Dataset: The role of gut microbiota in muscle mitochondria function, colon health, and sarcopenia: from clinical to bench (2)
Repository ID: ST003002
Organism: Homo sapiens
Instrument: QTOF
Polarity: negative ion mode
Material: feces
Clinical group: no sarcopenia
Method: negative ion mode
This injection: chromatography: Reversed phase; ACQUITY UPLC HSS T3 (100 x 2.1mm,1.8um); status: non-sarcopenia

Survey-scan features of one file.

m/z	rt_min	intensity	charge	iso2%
485.048	0.68	7.2e3	1	45
304.001	0.68	4.2e3	-	-
397.008	0.68	2.3e3	-	-
501.024	0.68	1.8e3	-	-
343.037	0.69	8.6e4	1	23
301.026	0.69	7.7e3	1	29
359.014	0.69	4.7e3	-	-
249.978	0.69	2.7e3	-	-
189.957	0.69	1.8e3	-	-
286.003	0.69	1.8e3	-	-
429.120	0.69	1.7e3	1	35
980.013	0.69	1.6e3	1	-
217.003	0.70	1.0e4	-	-
425.039	0.70	5.2e3	1	28
287.110	0.70	3.1e3	1	14
141.017	0.70	2.7e4	1	-
507.042	0.70	6.3e3	1	32
447.034	0.70	6.0e3	1	14
145.098	0.70	3.7e3	-	-
161.093	0.70	2.9e3	-	-
589.045	0.70	1.8e3	1	39
201.026	0.71	1.6e5	1	8
96.960	0.71	3.6e4	-	-
283.029	0.71	3.5e4	1	10
365.031	0.71	1.2e4	1	13
523.017	0.71	6.3e3	1	32
178.951	0.71	5.5e3	-	-
463.008	0.71	5.0e3	1	21
59.015	0.71	4.8e3	-	-
381.005	0.71	4.7e3	1	19
299.003	0.71	3.9e3	1	-
605.019	0.71	3.0e3	1	40
79.958	0.71	2.2e3	-	-
260.954	0.71	2.1e3	-	-
143.991	0.71	2.1e3	-	-
441.015	0.71	2.0e3	1	33
156.991	0.71	1.7e3	-	-
538.991	0.71	1.7e3	1	36
157.035	0.72	5.1e3	1	-
116.973	0.73	2.8e3	-	-
132.031	0.74	4.0e3	-	-
146.046	0.75	1.2e4	-	-
152.937	0.75	7.8e3	1	79
92.929	0.75	6.9e3	-	-
94.926	0.75	4.1e3	-	-
294.948	0.75	4.0e3	1	90
193.035	0.75	2.3e3	-	-
176.981	0.75	1.3e4	1	41
215.033	0.75	9.0e3	1	-
318.992	0.75	7.1e3	1	51
377.085	0.75	5.0e3	-	-
192.959	0.75	1.9e3	-	-
301.026	0.76	6.1e3	-	-
228.036	0.76	2.5e3	-	-
372.063	0.76	1.8e3	1	39
359.014	0.77	8.3e3	1	14
157.035	0.77	5.3e3	-	-
425.040	0.77	3.0e3	-	-
441.016	0.77	3.0e3	1	23
230.051	0.77	2.7e3	1	-
201.026	0.78	1.9e5	1	8
283.028	0.78	3.3e4	1	11
217.003	0.78	2.0e4	1	-
365.031	0.78	9.2e3	1	13
299.004	0.78	7.5e3	1	17
381.005	0.78	7.3e3	1	16
523.017	0.78	4.5e3	1	32
447.034	0.78	3.8e3	1	-
538.992	0.78	2.7e3	1	38
605.019	0.78	1.8e3	1	-
141.017	0.79	3.3e4	1	2
463.008	0.79	6.7e3	1	16
156.991	0.79	4.6e3	-	-
478.982	0.79	3.6e3	-	-
396.980	0.79	2.2e3	-	-
145.098	0.79	2.0e3	-	-
193.072	0.80	2.7e3	-	-
173.104	0.80	1.6e3	-	-
59.015	0.80	1.3e4	-	-
263.097	0.80	6.7e3	1	-
147.068	0.80	1.7e3	-	-
119.035	0.81	6.8e3	-	-
89.025	0.81	5.8e3	-	-
114.056	0.81	5.7e3	-	-
120.063	0.81	5.6e3	-	-
101.025	0.81	4.5e3	-	-
100.041	0.81	3.8e3	-	-
113.025	0.81	2.4e3	-	-
71.014	0.81	2.2e3	-	-
118.051	0.81	1.8e3	-	-
202.072	0.82	3.3e4	-	-
139.051	0.82	8.9e3	1	-
159.078	0.82	4.4e3	-	-
102.056	0.82	3.8e3	-	-
88.041	0.82	3.7e3	-	-
203.104	0.82	2.8e3	-	-
337.161	0.82	2.1e3	-	-
95.062	0.82	1.8e3	-	-
423.161	0.82	1.8e3	-	-
145.062	0.82	1.8e3	-	-
334.075	0.82	1.7e3	-	-
169.062	0.82	1.7e3	-	-
112.986	0.83	1.5e4	-	-
146.046	0.83	1.3e4	1	-
172.008	0.83	5.6e3	-	-
179.056	0.83	3.9e3	-	-
103.040	0.83	3.8e3	-	-
85.030	0.83	3.3e3	-	-
215.104	0.83	3.3e3	-	-
217.119	0.83	3.2e3	1	-
149.046	0.83	2.7e3	-	-
132.031	0.83	2.4e3	-	-
368.119	0.83	2.3e3	-	-
187.108	0.83	2.0e3	-	-
115.004	0.83	1.6e3	-	-
116.072	0.84	2.2e4	1	-
128.036	0.84	6.4e3	-	-
163.061	0.84	5.8e3	-	-
147.030	0.84	4.0e3	-	-
256.059	0.84	3.3e3	1	33
73.030	0.84	2.7e3	-	-
383.119	0.84	2.7e3	1	-
174.041	0.84	2.1e3	-	-
245.115	0.84	1.8e3	-	-
193.035	0.84	1.7e3	-	-
359.075	0.85	7.5e3	1	27
175.072	0.85	4.3e3	1	-
184.073	0.85	4.2e3	-	-
161.045	0.85	3.7e3	-	-
132.067	0.85	3.6e3	-	-
140.083	0.85	3.1e3	-	-
323.098	0.85	2.7e3	1	-
87.009	0.85	2.6e3	-	-
339.096	0.85	2.3e3	-	-
204.087	0.85	2.1e3	-	-
435.126	0.85	1.7e3	-	-
188.056	0.86	3.6e3	-	-
386.093	0.86	2.9e3	-	-
61.989	0.86	2.1e3	-	-
135.031	0.86	1.6e3	-	-
243.062	0.86	1.6e3	-	-
157.035	0.89	2.1e3	-	-
397.008	0.89	1.9e3	1	24
201.025	0.90	4.4e4	1	9
343.037	0.90	3.5e4	1	25
346.012	0.90	3.2e4	1	24
359.014	0.90	7.7e3	1	15
204.000	0.90	7.2e3	1	13
318.992	0.90	3.5e3	1	52
485.048	0.90	2.9e3	-	-
176.981	0.90	2.9e3	1	59
501.025	0.90	2.6e3	1	32
301.026	0.90	1.9e3	-	-
173.013	0.90	1.6e3	-	-
217.003	0.90	2.0e4	1	-
348.986	0.90	4.2e3	1	33
361.988	0.90	2.7e3	1	-
206.975	0.90	2.4e3	-	-
219.978	0.90	1.9e3	-	-
374.991	0.90	1.7e3	-	-
130.088	0.97	3.1e3	-	-
249.978	1.01	2.1e3	-	-
189.957	1.03	1.9e3	-	-
219.848	1.09	3.0e3	-	-
221.847	1.09	2.2e3	-	-
255.822	1.09	1.8e3	-	-
143.865	1.09	1.7e3	-	-
257.819	1.09	1.7e3	-	-
197.808	1.09	1.2e4	-	-
195.811	1.09	9.4e3	-	-
160.842	1.09	8.4e3	-	-
162.839	1.09	7.2e3	-	-
199.805	1.09	5.3e3	-	-
141.868	1.09	3.2e3	-	-
164.837	1.09	2.2e3	-	-
187.108	1.10	1.7e3	-	-
96.960	1.12	9.2e4	-	-
78.035	1.12	5.5e3	-	-
79.958	1.12	4.4e3	-	-
148.043	1.12	3.6e3	-	-
217.119	1.12	3.3e3	-	-
111.021	1.12	2.5e3	-	-
386.093	1.12	2.3e3	-	-
180.067	1.13	1.6e4	1	-
135.031	1.13	1.4e4	1	-
188.056	1.13	9.6e3	1	-
122.025	1.13	5.7e3	-	-
61.989	1.13	4.1e3	-	-
245.114	1.13	2.4e3	1	-
98.957	1.13	2.3e3	-	-
151.026	1.14	2.7e4	1	-
306.057	1.14	4.5e3	1	-
243.062	1.14	5.5e3	-	-
279.038	1.14	3.5e3	1	36
168.047	1.18	3.2e3	-	-
175.025	1.19	3.2e3	-	-
130.088	1.20	7.6e4	1	-
121.045	1.24	3.9e4	1	1
77.055	1.24	7.5e3	1	-
283.883	1.24	3.3e3	-	-
281.886	1.24	3.2e3	-	-
102.028	1.24	2.8e3	-	-
117.020	1.25	5.5e3	1	-
245.909	1.25	4.0e3	-	-
247.906	1.25	2.7e3	-	-
135.031	1.29	1.6e3	-	-
267.073	1.29	1.5e4	1	-
214.018	1.30	2.9e3	1	-
282.084	1.32	3.3e3	1	-
103.040	1.40	1.7e3	-	-
215.140	1.42	1.8e3	-	-
251.078	1.43	3.1e3	-	-
125.036	1.44	2.2e3	-	-
115.041	1.44	2.1e3	-	-
159.066	1.47	3.5e3	-	-
266.089	1.49	2.4e3	1	-
208.062	1.55	3.8e3	1	-
173.082	1.66	4.1e3	1	-
221.849	1.66	2.3e3	-	-
141.868	1.68	4.0e3	-	-
131.035	1.71	2.6e3	-	-
87.046	1.73	1.8e3	-	-
117.056	1.74	1.1e4	1	-
241.920	1.74	2.2e3	-	-
147.045	1.80	3.1e3	-	-
164.072	1.81	6.3e4	1	-
165.042	1.85	2.5e3	-	-
187.108	1.86	2.6e3	-	-
82.030	1.86	1.8e3	-	-
161.986	1.87	7.5e3	1	6
241.082	1.87	4.0e3	1	-
277.060	1.87	2.2e3	-	-
259.129	1.88	3.3e3	1	-
231.135	1.88	2.0e3	-	-
143.865	1.91	2.6e3	-	-
357.076	1.93	1.6e3	-	-
283.039	1.95	1.8e3	-	-
229.155	2.01	2.1e3	-	-
87.046	2.03	2.5e3	-	-
131.035	2.03	5.0e3	-	-
259.129	2.03	2.8e3	1	-
218.104	2.05	2.7e5	1	1
437.213	2.05	1.9e4	1	-
146.083	2.05	1.1e4	1	-
306.991	2.05	9.8e3	1	29
342.968	2.05	9.4e3	1	57
378.944	2.05	8.7e3	1	91
281.099	2.05	7.4e3	1	-
88.041	2.05	4.4e3	-	-
61.989	2.05	3.9e3	-	-
254.079	2.05	2.9e3	-	-
303.080	2.05	2.7e3	-	-
316.070	2.05	2.7e3	1	-
338.052	2.05	2.4e3	-	-
382.938	2.05	2.1e3	-	-
271.014	2.06	2.9e3	1	-
459.195	2.06	1.9e3	1	-
554.139	2.14	1.8e3	1	-
229.155	2.18	6.5e3	1	-
253.119	2.22	2.3e3	-	-
545.128	2.30	1.9e3	-	-
221.847	2.31	2.3e3	-	-
195.052	2.32	1.8e3	-	-
208.114	2.36	5.1e3	1	-
129.056	2.37	1.2e4	1	-
293.114	2.37	1.8e3	-	-
149.028	2.37	3.4e3	-	-
203.083	2.38	9.1e3	1	-
117.056	2.38	3.1e3	-	-
246.992	2.40	4.7e3	1	-
229.155	2.40	2.5e3	1	-
145.051	2.41	3.9e3	-	-
219.848	2.42	3.4e3	-	-
198.033	2.43	3.5e3	1	37
151.040	2.54	3.2e3	1	-
230.997	2.55	2.9e4	1	3
121.029	2.55	1.3e4	-	-
291.899	2.55	5.6e3	1	59
325.861	2.55	3.5e3	-	-
165.020	2.55	3.2e3	1	-
93.035	2.55	1.9e3	-	-
122.036	2.55	1.9e3	-	-
327.873	2.55	1.6e3	-	-
327.859	2.56	2.8e3	1	34
123.045	2.57	6.1e4	1	-
129.056	2.57	2.3e4	1	-
225.077	2.57	2.2e4	1	-
163.076	2.57	8.7e3	1	-
451.160	2.57	8.7e3	1	-
101.025	2.57	6.7e3	-	-
207.066	2.57	6.1e3	1	-
81.035	2.57	1.7e3	-	-
385.917	2.58	4.1e3	1	84
261.053	2.58	4.0e3	1	37
349.941	2.58	3.8e3	1	54
293.103	2.60	1.9e3	-	-
243.171	2.62	2.2e3	-	-
109.030	2.67	2.7e3	-	-
286.002	2.67	3.7e3	1	-
227.103	2.67	2.5e3	-	-
458.261	2.70	2.0e3	1	-
217.003	2.71	1.9e3	-	-
225.076	2.76	4.7e3	1	-
223.061	2.76	3.6e3	1	-
181.050	2.78	3.1e3	1	-
137.061	2.79	3.5e3	-	-
554.281	2.80	2.4e3	1	-
433.113	2.81	3.4e3	1	-
223.061	2.84	1.7e3	-	-
243.171	2.85	2.9e3	1	-
141.868	2.86	3.8e3	-	-
358.198	2.87	2.5e3	1	-
143.865	2.88	2.3e3	-	-
1076.562	2.88	1.6e3	1	37
572.125	2.91	3.1e3	1	-
369.028	2.91	2.1e3	1	-
162.056	2.95	9.4e3	1	-
160.041	2.95	5.5e3	1	-
206.046	2.96	4.7e4	1	1
368.883	2.96	1.7e3	-	-
366.887	2.96	1.6e3	-	-
243.171	3.00	1.6e3	-	-
183.083	3.03	7.8e4	1	1
139.092	3.03	4.7e3	-	-
343.923	3.03	2.8e3	-	-
345.920	3.03	2.4e3	-	-
263.103	3.04	3.0e3	1	-
182.076	3.04	1.7e3	-	-
181.050	3.06	3.0e3	-	-
135.046	3.06	2.0e3	-	-
289.071	3.08	2.1e4	1	2
325.048	3.08	3.9e3	1	28
87.046	3.09	1.7e4	1	-
572.125	3.09	7.7e3	1	8
441.118	3.10	3.6e3	1	-
164.836	3.11	2.4e3	-	-
151.040	3.11	1.1e5	1	-
107.051	3.11	2.8e4	1	-
311.881	3.11	1.4e4	1	87
160.842	3.11	1.0e4	-	-
162.839	3.11	9.2e3	-	-
121.029	3.11	4.9e3	1	-
399.038	3.11	3.9e3	1	-
315.876	3.11	3.7e3	1	10
325.068	3.11	3.5e3	1	-
301.071	3.11	2.9e3	1	-
106.043	3.11	1.9e3	-	-
427.951	3.12	1.7e3	-	-
411.107	3.16	6.7e3	1	22
375.130	3.16	5.8e3	1	-
438.126	3.16	4.4e3	1	-
255.088	3.16	4.0e3	1	-
245.013	3.23	2.6e4	1	4
165.056	3.23	2.0e3	-	-
255.822	3.24	3.1e3	-	-
285.171	3.25	2.3e4	1	-
321.147	3.25	3.5e3	1	28
446.012	3.25	1.8e3	-	-
448.009	3.25	1.7e3	-	-
348.166	3.25	1.6e3	-	-
257.819	3.26	3.0e3	-	-
305.070	3.26	3.7e4	1	4
221.844	3.27	2.8e3	-	-
219.846	3.28	4.5e3	-	-
207.066	3.34	8.1e3	1	-
369.904	3.34	1.6e3	-	-
307.085	3.35	3.0e3	1	-
107.051	3.35	2.4e3	-	-
131.071	3.35	2.2e3	-	-
492.168	3.36	2.7e3	1	-
521.868	3.40	7.0e3	1	61
436.975	3.40	6.9e3	1	7
496.968	3.40	2.5e3	1	15
463.995	3.40	1.9e3	-	-
561.839	3.40	1.7e3	-	-
432.981	3.40	1.3e5	1	39
458.003	3.40	1.2e5	-	-
460.000	3.40	1.2e5	1	21
430.984	3.40	9.5e4	1	-
395.007	3.40	3.2e4	1	92
455.028	3.40	2.8e4	1	99
459.013	3.40	1.1e4	-	-
492.974	3.40	9.5e3	1	96
399.001	3.40	6.7e3	1	12
519.871	3.40	4.2e3	1	-
793.017	3.40	3.8e3	-	-
795.014	3.40	3.3e3	1	36
555.848	3.40	2.8e3	1	-
508.999	3.40	2.5e3	1	93
791.019	3.40	1.7e3	-	-
557.845	3.41	5.7e3	1	76
372.213	3.41	1.7e3	-	-
131.071	3.44	2.8e3	-	-
209.082	3.46	8.0e3	1	-
261.134	3.46	2.8e3	-	-
209.046	3.47	1.7e3	-	-
143.865	3.48	1.8e3	-	-
190.051	3.52	3.4e4	1	-
289.039	3.52	2.3e3	-	-
144.045	3.52	1.7e3	-	-
